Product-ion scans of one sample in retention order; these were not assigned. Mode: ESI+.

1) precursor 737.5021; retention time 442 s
108.0433 4
112.0912 5
120.0790 4
152.1443 4
159.0973 5
168.0538 5
172.1831 5
329.2076 4
361.0333 5
376.8712 5
381.3108 7
437.1887 5
566.5034 5
584.7412 5
621.0134 5
654.5924 4
702.9166 4
737.4991 100

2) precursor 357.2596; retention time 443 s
100.1032 13
102.0940 10
109.1059 11
166.0831 12
182.0957 10
193.9531 10
203.0749 10
208.9698 11
210.9198 12
212.9137 12
250.2063 11
280.0383 10
282.2749 14
287.1487 10
300.1610 10
335.1496 10
341.2401 10
357.2623 100

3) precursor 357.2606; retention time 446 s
139.0860 11
142.0746 12
146.0568 12
161.9511 11
162.0624 11
166.0856 11
173.0251 10
187.9482 11
207.0946 10
219.0104 11
243.0851 10
244.1773 11
247.0810 10
258.1324 11
296.2994 29
299.1939 10
323.2152 11
357.2584 100

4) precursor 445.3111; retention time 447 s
94.0749 9
98.0611 7
98.9193 7
104.0556 9
119.0704 8
135.0020 7
176.0663 8
179.1501 7
216.1923 7
222.9466 9
243.9723 7
247.0904 8
271.2035 8
336.1985 8
340.8766 7
349.0064 7
390.8492 7
445.3121 100

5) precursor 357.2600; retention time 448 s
77.0120 12
113.0424 9
113.0783 12
132.0593 12
133.0320 12
195.1814 12
197.1079 10
211.1450 10
213.1022 10
225.0351 10
248.0631 11
252.1122 11
296.2965 26
296.3398 10
299.3004 10
330.1424 10
350.1288 11
357.2590 100

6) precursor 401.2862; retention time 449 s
95.0976 8
110.0736 6
110.9261 7
119.0855 7
123.0466 6
132.0479 8
147.1182 7
151.1578 9
159.0047 6
164.9321 6
175.0943 6
221.1307 7
234.8983 8
296.2916 65
359.0717 8
381.2020 6
381.2990 6
401.2849 100

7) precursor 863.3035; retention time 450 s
149.9285 4
164.9347 4
221.1130 5
242.2833 76
243.2855 23
244.2829 7
293.2373 4
371.1615 6
439.1526 4
503.3795 4
545.0587 4
622.0273 100
622.1121 6
622.1517 7
622.4459 4
623.0331 21
626.2209 4
808.0127 4

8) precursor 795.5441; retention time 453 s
113.9637 6
118.0963 6
189.0920 7
197.1639 7
278.6960 6
295.2152 6
310.1831 6
320.8822 6
358.1045 6
372.1856 6
395.9119 5
407.1971 7
499.0343 5
548.4103 6
724.5690 5
744.9916 8
791.5801 6
795.5449 100

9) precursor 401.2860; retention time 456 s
95.0899 5
119.0856 5
129.0929 5
132.1015 7
133.0626 5
134.0221 4
198.8590 4
200.1450 4
200.9191 4
241.9180 4
261.2205 4
267.9526 7
275.0910 4
283.2604 16
308.9657 4
388.2244 5
399.1857 4
401.2851 100

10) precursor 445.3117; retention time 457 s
123.0797 6
142.9503 5
143.0811 4
164.9347 5
171.0643 6
176.9696 5
244.0841 5
280.1313 5
291.1611 5
297.1508 5
310.0604 5
318.8590 5
327.2699 5
397.3727 5
415.2270 5
427.3105 5
442.3863 6
445.3114 100

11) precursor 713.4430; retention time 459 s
176.0638 3
216.0983 3
233.1772 3
246.1014 3
322.8438 3
360.2029 3
371.1622 3
375.2022 3
382.8536 3
391.8089 3
419.2187 3
437.2110 3
537.2206 3
559.4144 3
644.0209 3
710.5040 4
711.1417 4
713.4446 100

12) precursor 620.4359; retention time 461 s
269.9344 8
287.9475 10
290.9266 8
292.9225 10
331.9545 20
351.9606 10
353.9600 12
373.9640 8
393.9692 34
413.9739 19
415.9718 18
455.9870 28
457.9807 10
475.9960 26
477.9896 48
540.0049 100
541.0094 12
558.0165 36

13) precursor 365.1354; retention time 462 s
105.0361 13
133.1032 9
135.1036 10
155.0887 10
155.1085 11
159.0474 11
163.0799 12
168.9803 10
176.0981 8
187.0881 10
199.0890 8
226.9478 8
229.0972 8
243.0967 21
255.9811 9
263.1713 11
343.6755 9
365.1329 100

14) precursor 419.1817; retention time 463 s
108.0454 3
120.9686 5
133.0986 3
141.0891 8
146.9819 20
161.0953 5
196.1742 3
203.0433 8
221.0557 25
241.1739 5
277.1814 3
285.1126 8
286.1088 3
316.0929 3
321.1437 37
322.1447 5
347.1707 3
419.1821 100

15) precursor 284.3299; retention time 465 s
53.8977 8
80.9496 9
95.0841 9
143.0716 10
145.1382 9
146.0761 7
149.1312 9
151.1481 7
156.1799 8
161.0846 9
201.1278 8
211.2231 8
240.1368 8
242.2119 8
254.1397 8
256.2229 8
257.2453 9
284.3299 100

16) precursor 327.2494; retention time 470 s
105.0700 4
107.0867 4
165.0701 4
165.1137 4
166.0984 4
170.8771 4
186.2203 15
190.0965 4
206.9287 5
209.1106 4
221.1721 4
228.1292 4
229.1121 4
279.1673 4
279.2038 4
284.8658 4
310.3004 6
327.2498 100

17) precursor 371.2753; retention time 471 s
49.0306 3
95.0861 6
103.1290 3
123.1194 3
151.1382 3
172.0694 4
183.1097 3
188.7995 4
225.9127 4
229.0970 3
254.2917 3
324.3245 60
324.3735 4
325.3290 24
326.3276 4
361.6568 4
369.3881 12
371.2756 100

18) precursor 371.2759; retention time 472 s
110.0965 5
125.0303 5
150.1306 5
162.1054 5
175.0733 5
181.0335 5
183.1043 5
227.0076 5
228.1442 5
232.1340 5
275.9679 6
287.9947 5
324.3238 100
325.3286 29
326.3388 11
340.1282 5
369.3850 18
371.2733 40

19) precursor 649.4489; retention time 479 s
134.0889 3
140.9065 4
281.1538 3
306.0237 3
321.2356 5
337.0231 6
351.1974 4
367.1661 5
387.2028 4
393.0838 7
469.0998 5
523.1634 7
524.1615 5
525.1837 6
579.2276 16
597.2282 6
635.2838 11
649.4481 100

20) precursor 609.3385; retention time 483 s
179.1075 2
213.1341 2
218.1052 2
241.1425 3
266.0491 2
321.2382 3
325.2103 2
326.2062 2
373.2083 2
377.0835 2
390.1617 2
464.1196 2
475.9717 2
518.3683 2
525.2206 2
585.5971 2
606.4291 3
609.3391 100

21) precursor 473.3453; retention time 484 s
119.0874 4
121.0977 3
133.0884 5
136.0526 3
158.1172 5
162.0067 3
210.0401 3
211.1536 3
227.9460 4
251.0433 4
261.2192 3
287.0273 4
287.1553 5
371.0395 4
373.2407 4
406.0544 4
415.2512 3
473.3440 100

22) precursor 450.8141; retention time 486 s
89.0619 38
102.0679 12
109.0769 12
121.8763 13
124.0786 25
133.0865 100
144.0759 18
167.1583 12
177.1103 22
186.1078 12
192.1302 14
221.1374 30
245.1258 20
289.1583 12
333.1858 29
377.2133 14
393.2058 15
437.2371 28

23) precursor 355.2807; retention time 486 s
99.0618 7
109.0997 5
124.0852 5
129.0747 5
142.9371 10
142.9599 6
154.1371 5
154.9996 7
174.0491 7
178.9081 6
189.1111 5
195.0993 5
209.1164 5
223.2317 6
235.1088 6
258.1740 6
331.2922 6
355.2804 100

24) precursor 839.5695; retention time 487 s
89.0596 2
132.1006 2
133.0857 2
136.1083 2
138.9079 2
147.9320 2
177.1107 3
222.1371 2
265.1696 1
371.2274 2
590.3214 1
591.3637 2
602.7070 2
636.3871 2
660.0513 2
771.2418 2
835.6136 5
839.5705 100

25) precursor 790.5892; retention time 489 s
87.0461 14
89.0633 53
120.0900 13
131.0696 16
133.0874 100
134.0901 20
164.9272 12
175.0966 19
177.1129 46
221.1396 20
222.1341 23
265.1595 14
283.1790 19
309.1888 16
397.2406 15
547.3229 18
591.3548 49
790.5888 45

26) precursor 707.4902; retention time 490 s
89.0723 2
102.0578 2
133.0836 2
135.0874 3
184.0712 3
198.9263 2
250.1873 2
256.8245 2
275.2485 2
291.2221 2
343.2332 2
348.3383 2
367.1897 2
385.1713 2
419.2388 2
683.0052 2
690.3868 2
707.4904 100

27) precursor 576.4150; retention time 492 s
89.0611 5
97.1028 4
123.1127 3
130.0499 3
138.1171 3
140.0724 4
209.1163 3
220.1916 3
247.2142 6
393.2021 3
459.2649 3
460.2797 4
479.8699 3
544.5713 3
572.5234 3
574.3682 3
574.9137 5
576.4144 100

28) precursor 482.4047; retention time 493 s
89.0607 54
133.0861 100
134.0892 20
167.0571 20
177.1128 22
223.0635 50
224.0631 19
225.0439 94
226.0412 17
227.0393 14
239.1474 19
281.0485 38
283.0280 17
283.1723 62
299.0621 50
300.0603 21
301.0577 25
355.0659 18

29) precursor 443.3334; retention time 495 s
98.0946 2
109.1038 2
117.0508 2
149.0996 2
170.9655 2
193.7786 2
200.1421 2
220.9150 2
229.1662 2
246.9498 2
247.2060 2
256.0096 2
292.0402 2
320.2805 2
337.2745 2
363.8945 2
428.9945 2
443.3336 100

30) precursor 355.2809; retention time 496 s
100.0753 13
117.8824 13
130.0793 11
149.1360 8
150.1354 10
161.9865 9
176.0373 9
179.1421 11
182.0942 11
211.1418 8
214.0638 8
230.1389 9
256.1782 11
263.1066 10
286.1321 8
298.2455 9
308.2288 10
355.2792 100

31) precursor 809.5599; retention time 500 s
116.0721 9
133.0879 12
134.0882 9
172.1032 9
188.1036 10
198.9262 11
219.1732 11
275.7830 9
319.0365 9
355.2846 9
355.3221 10
359.1094 10
379.8292 9
387.1870 10
478.9211 9
479.2126 8
729.1992 9
809.5581 100

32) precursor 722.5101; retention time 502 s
140.0678 18
147.0845 19
174.1278 16
203.1288 16
210.1497 18
218.0877 19
227.1725 15
267.0262 16
283.0436 15
293.0264 16
386.1748 18
441.1479 17
509.2236 19
606.9897 16
658.2997 16
716.9052 15
720.3051 15
722.5118 100

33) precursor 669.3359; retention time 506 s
147.1175 7
181.0271 62
189.0323 18
227.0473 19
245.0974 17
257.0559 8
283.1106 21
313.1216 48
314.1275 10
369.1842 100
370.1871 24
501.1465 9
557.2103 27
558.2149 10
613.2703 63
613.3525 7
614.2741 17
669.3350 67

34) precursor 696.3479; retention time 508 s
147.1185 8
239.0493 5
337.0237 10
337.0672 5
338.0237 6
393.0860 27
469.1183 13
525.1849 37
527.1940 5
581.2441 99
582.2482 29
637.3083 65
637.3953 5
638.3153 36
639.3164 7
659.2913 100
660.2905 5
694.4484 4

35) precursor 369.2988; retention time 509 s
96.0876 12
121.1015 10
122.8381 9
149.1395 11
150.9854 9
173.1316 10
177.9639 9
183.1862 10
197.0702 10
233.2273 9
237.1264 9
238.2634 11
307.1639 10
321.7181 10
324.3228 21
324.3764 11
325.3277 11
369.2993 100

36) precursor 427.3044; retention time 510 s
84.0830 6
86.1075 7
147.1205 6
155.0922 7
184.8869 10
188.0722 7
234.0355 8
246.1400 8
249.1651 7
320.0515 7
347.4100 7
348.0773 7
351.1699 7
369.1071 7
369.2293 6
375.0545 6
425.2874 8
427.3046 100

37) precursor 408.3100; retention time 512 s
94.0272 32
136.0732 23
150.0878 18
152.0689 6
164.1052 18
178.1218 30
179.1245 6
192.1362 18
206.1514 19
221.1749 12
222.1750 6
236.1653 7
248.1635 8
250.1792 100
251.1797 16
266.1750 29
267.1736 10
278.2025 6

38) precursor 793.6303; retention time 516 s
94.0280 5
136.0752 5
150.0894 10
164.1042 16
178.1214 14
192.1366 10
206.1515 14
220.1658 13
221.1752 50
222.1803 9
236.1629 34
237.1685 7
248.1643 8
250.1779 100
251.1821 14
266.1723 37
267.1778 6
362.3024 9

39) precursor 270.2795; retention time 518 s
118.9668 10
122.0041 11
148.9571 10
148.9740 10
149.9454 10
153.1643 10
156.9640 10
166.9842 10
172.0837 11
173.0964 10
175.1109 10
189.1364 11
225.8778 11
236.1441 11
252.0808 10
253.0959 11
254.2547 11
270.2809 100

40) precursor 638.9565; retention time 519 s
117.0914 62
148.1212 29
165.0333 100
175.1364 68
233.1751 29
241.0638 38
258.1526 26
297.1252 41
313.1996 51
331.2645 27
337.0318 42
353.1892 90
429.2755 32
447.2956 29
569.3340 29
581.2471 78
621.4174 35
637.3419 66

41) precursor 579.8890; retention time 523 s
85.9929 42
88.0494 48
95.0912 42
137.0986 43
140.1365 37
145.0875 39
184.8871 54
200.1401 40
207.2126 37
282.2788 100
341.1872 51
359.2060 57
399.2309 53
417.2408 87
443.7837 43
559.8517 52
573.3696 60
576.5548 49

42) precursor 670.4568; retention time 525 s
99.0800 3
115.0768 3
117.0937 5
126.0264 2
139.1076 2
175.1330 5
233.1768 3
313.1976 4
339.3456 2
366.1331 2
389.2501 5
429.2760 3
447.2820 3
455.9142 3
487.3214 3
623.0152 3
668.6209 3
670.4565 100

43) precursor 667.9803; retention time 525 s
83.9881 20
99.0824 21
115.0741 25
117.0914 100
118.0968 24
175.1346 33
233.1740 42
331.2079 34
371.2397 29
389.2505 24
415.2572 24
447.2929 21
564.3737 21
595.2946 23
621.4246 29
622.0312 66
661.4565 19
665.4140 23

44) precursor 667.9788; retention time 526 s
100.0856 16
106.9513 16
117.0924 62
118.0945 28
174.1257 17
175.1308 32
233.1749 31
242.8474 19
331.2112 19
371.2494 22
415.2503 19
447.2853 21
540.5052 16
545.3677 16
563.3712 30
621.4255 27
622.0283 100
666.4172 16

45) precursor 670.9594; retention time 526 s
81.0340 5
101.0625 6
117.0946 12
133.0856 7
155.1066 5
162.1365 4
203.1295 7
291.2168 5
361.9985 5
378.1551 4
389.2484 8
415.2517 6
474.3010 5
505.3323 9
563.3673 5
603.4140 6
669.4455 26
670.9580 100

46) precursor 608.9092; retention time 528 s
87.0452 100
145.0938 31
175.1300 27
200.1208 18
203.1283 39
220.1480 18
323.1231 17
341.1944 33
341.2336 21
417.2430 24
515.3179 19
515.3629 22
533.3292 18
559.3578 18
560.3564 19
561.3703 29
588.3873 41
588.8875 43

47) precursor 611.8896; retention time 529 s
80.9498 6
87.0454 11
147.0632 6
155.1188 6
298.1743 5
310.3065 14
359.2018 9
417.2436 8
442.1933 5
545.4175 6
559.3602 6
573.3600 5
588.3832 13
588.8824 21
589.3937 7
609.3300 27
610.3422 10
611.8896 100

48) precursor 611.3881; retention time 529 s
71.9756 7
87.0443 30
125.0907 8
177.0680 7
203.1299 11
215.1129 8
282.2782 13
391.8335 8
417.2542 12
442.3290 11
475.2892 9
588.3840 16
588.8917 11
589.3901 9
609.3399 30
609.4212 8
609.5375 11
611.3864 100

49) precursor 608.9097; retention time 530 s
87.0644 47
89.0557 41
99.0838 39
117.0956 75
142.9484 46
145.0847 62
163.1098 38
281.2944 57
282.2774 65
310.3099 63
355.0730 49
359.2001 60
399.2357 45
442.3209 52
457.2750 42
565.3937 46
588.3901 100
588.8912 88

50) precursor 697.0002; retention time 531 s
99.0829 14
101.0985 20
117.0914 100
175.1331 44
219.1685 13
233.1744 27
255.1579 16
256.1601 16
291.2133 19
313.1993 21
387.2525 15
429.2939 16
487.3167 12
505.3375 13
621.4092 12
691.2255 12
693.4562 24
694.4596 13

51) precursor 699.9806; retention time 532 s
87.0450 2
104.1331 2
117.0919 6
175.1360 6
184.8901 2
215.1460 3
223.1226 2
233.1742 3
255.1546 2
291.2201 4
311.2915 5
331.2109 2
387.2433 3
447.2848 2
626.0393 2
679.4556 3
698.4551 3
699.9774 100

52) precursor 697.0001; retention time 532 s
95.0902 12
117.0915 100
173.1146 13
175.1325 27
233.1763 29
234.1782 32
311.2934 28
313.1978 15
332.2129 17
389.2514 14
429.2755 26
447.2948 14
487.3183 18
505.3404 17
545.3742 15
563.3745 14
603.4055 15
679.4451 22

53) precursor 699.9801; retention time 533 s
62.0291 3
115.0727 3
117.0910 13
157.1133 3
175.1321 8
186.1223 3
233.1735 5
255.1514 3
311.2936 7
312.3027 3
389.2487 4
390.2602 3
429.2943 4
447.2938 3
563.3772 3
603.4117 2
698.4702 7
699.9792 100

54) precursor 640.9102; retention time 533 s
87.0466 16
117.0916 17
133.0875 8
144.0868 6
203.1261 9
261.1678 5
310.3098 6
313.2008 12
341.1912 6
457.2793 5
531.3085 6
582.2479 5
588.3838 8
617.4052 16
617.9030 15
618.4107 10
618.9048 5
640.9113 100

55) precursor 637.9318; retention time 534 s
87.0467 100
88.0544 38
97.1346 37
117.0932 62
203.1313 70
310.3064 45
320.2068 53
341.1932 73
343.1717 41
371.2437 44
401.3386 38
436.5265 43
533.3356 41
590.6244 46
591.3655 40
617.4022 50
617.9025 63
632.6166 42

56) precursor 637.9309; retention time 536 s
87.0476 82
110.1053 36
117.0896 36
118.0966 31
142.9318 32
145.0967 41
153.0560 31
183.0538 34
203.1276 75
261.1701 33
341.1919 55
359.2062 35
449.3077 32
590.6113 42
592.6293 32
594.4116 33
617.4057 100
625.7208 33

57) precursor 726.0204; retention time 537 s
87.0460 23
115.0770 21
117.0924 100
156.1035 23
175.1330 94
176.1347 27
186.1261 29
187.1214 20
198.1232 21
215.1441 37
233.1758 42
389.2449 24
413.0926 21
429.2805 25
505.3252 27
603.4277 30
640.9310 21
640.9798 20

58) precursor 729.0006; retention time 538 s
117.0908 19
175.1340 5
185.1497 3
186.1257 5
233.1764 7
302.2032 3
313.1986 4
331.2133 3
389.2548 4
429.2834 4
447.2921 4
487.3257 3
559.6797 3
621.4122 3
640.4062 3
677.4409 3
727.4749 8
729.0005 100

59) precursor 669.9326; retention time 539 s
87.0467 12
203.1281 7
261.1658 4
319.2082 4
341.2002 3
359.2050 4
417.2439 4
457.2731 3
475.2877 4
540.0043 3
591.3760 4
622.0286 5
623.4197 3
646.4277 23
646.9332 14
647.4278 8
649.4062 4
669.9320 100

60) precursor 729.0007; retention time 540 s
115.0763 3
117.0917 11
135.0579 2
173.2088 2
175.1331 5
233.1764 4
255.1562 7
280.1590 2
313.1986 7
371.2411 2
387.2472 2
389.2510 4
545.3580 3
565.3917 2
679.4668 2
726.5836 3
727.4821 17
728.9982 100

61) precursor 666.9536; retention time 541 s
87.0452 100
115.0809 38
116.0833 21
145.0851 30
157.1233 27
173.1329 21
203.1262 30
341.1905 22
371.2420 27
399.2343 22
417.2465 22
429.2802 28
495.2854 25
586.4028 23
617.4269 26
622.0281 58
646.4236 59
647.4293 31

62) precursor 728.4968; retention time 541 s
99.0805 7
108.0912 6
115.0721 4
117.0919 13
159.1382 7
175.1340 6
186.1219 4
214.1431 4
216.1463 4
233.1762 5
255.1625 4
273.1689 4
388.2256 4
389.2397 9
447.2903 7
505.3272 5
679.4541 6
728.4970 100

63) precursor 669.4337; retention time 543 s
87.0463 13
88.0421 15
95.0885 15
128.1061 12
149.1369 13
175.1328 16
177.0658 13
233.1723 13
359.2116 15
376.9892 12
390.2464 12
458.2055 13
507.2701 13
589.3589 20
622.0404 28
646.4227 32
646.9131 31
669.4335 100

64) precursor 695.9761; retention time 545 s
87.0462 100
117.0934 19
145.0858 19
175.1325 25
203.1296 18
233.1749 19
261.1689 17
341.1965 19
355.0717 15
417.2462 15
418.2534 17
475.2888 14
591.3719 14
631.4141 15
632.4093 15
675.4486 52
675.9578 39
676.4564 26

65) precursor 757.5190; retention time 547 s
115.0795 4
117.0929 9
149.0443 4
159.1432 3
175.1327 5
176.1357 3
186.1254 6
233.1787 5
291.2122 4
313.1981 8
371.2415 3
389.2492 5
447.2863 4
487.3263 4
503.1074 3
621.4309 6
737.5066 4
757.5207 100

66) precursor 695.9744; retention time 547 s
87.0459 100
108.0850 33
113.0618 36
115.9698 34
117.0889 48
175.1358 38
176.0643 41
181.9477 31
203.1249 36
215.0342 30
261.1658 42
355.0678 30
475.2857 36
515.3196 36
533.3361 43
669.9212 40
675.4473 41
675.9964 30

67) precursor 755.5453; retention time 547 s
117.0916 100
157.1076 23
157.1235 18
166.0938 18
173.1198 32
175.1351 45
176.1347 26
186.1238 24
215.1415 17
216.1434 17
233.1770 28
255.1571 20
291.2145 25
313.1895 19
389.2472 31
487.3169 17
506.3382 16
621.4204 25

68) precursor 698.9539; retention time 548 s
87.0453 14
149.0407 11
167.0553 20
223.0622 39
225.0412 21
281.0544 15
285.0107 37
299.0616 47
341.0156 11
355.0693 78
356.0717 16
359.0274 43
371.1003 21
374.0721 12
429.0878 41
675.4458 13
675.9423 23
698.9517 100

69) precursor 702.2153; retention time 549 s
167.0545 21
223.0644 42
224.0638 17
225.0426 26
281.0524 15
285.0095 22
299.0622 45
300.0607 22
341.0150 19
355.0696 100
356.0717 38
357.0692 25
358.0631 17
359.0264 63
360.0249 16
372.1024 18
429.0870 29
698.9595 18

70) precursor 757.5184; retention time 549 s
117.0922 10
163.0565 6
170.0341 5
175.1344 15
186.1222 5
233.1755 10
255.1529 7
284.8130 7
291.2248 5
292.2314 5
371.2349 5
389.2477 9
448.2967 5
563.3677 17
678.4482 8
705.7920 6
755.9904 6
757.5189 100

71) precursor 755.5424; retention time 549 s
99.0800 34
108.0870 39
117.0932 69
157.1033 40
175.1328 100
197.1142 41
215.1456 33
291.2169 39
299.0597 56
315.2001 33
429.2800 39
503.1089 41
503.3281 42
505.3288 58
546.4117 36
621.4165 42
679.4720 35
750.5219 34

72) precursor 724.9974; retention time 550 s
87.0463 100
88.0519 22
115.0760 19
117.0915 34
200.1212 25
203.1297 39
233.1714 22
261.1717 27
291.2174 15
319.2042 19
341.1932 21
417.2464 21
457.2761 16
533.3300 20
689.4446 16
704.4720 35
704.9692 30
705.4861 22

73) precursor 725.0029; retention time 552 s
87.0468 100
117.0925 30
145.0857 23
200.1235 58
203.1303 94
204.1312 33
261.1727 36
291.2256 33
319.2094 28
359.2051 25
399.2336 26
417.2477 29
475.2928 25
533.3345 35
591.3769 23
704.4719 55
704.9688 50
705.4922 43

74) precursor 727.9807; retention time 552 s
87.0466 21
200.1243 5
203.1309 8
204.1350 4
258.1553 3
341.1988 3
359.2067 4
399.2409 5
457.3025 4
511.8249 3
533.3345 3
646.9241 3
704.4785 9
704.9800 4
705.4799 4
707.4616 8
726.1663 4
727.9796 100

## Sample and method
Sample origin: Staphylococcus aureus
Mass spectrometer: maxis
Preparation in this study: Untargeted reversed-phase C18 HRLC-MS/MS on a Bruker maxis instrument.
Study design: Untargeted metabolomics of two growth media, cation-adjusted Mueller-Hinton broth and RPMI, each with or without Staphylococcus aureus. The design compares culture against medium-only controls in each medium.
Medium: RPMI
Title: UCSD U01 iARM Preliminary Metabolomics Untargeted RP-C18
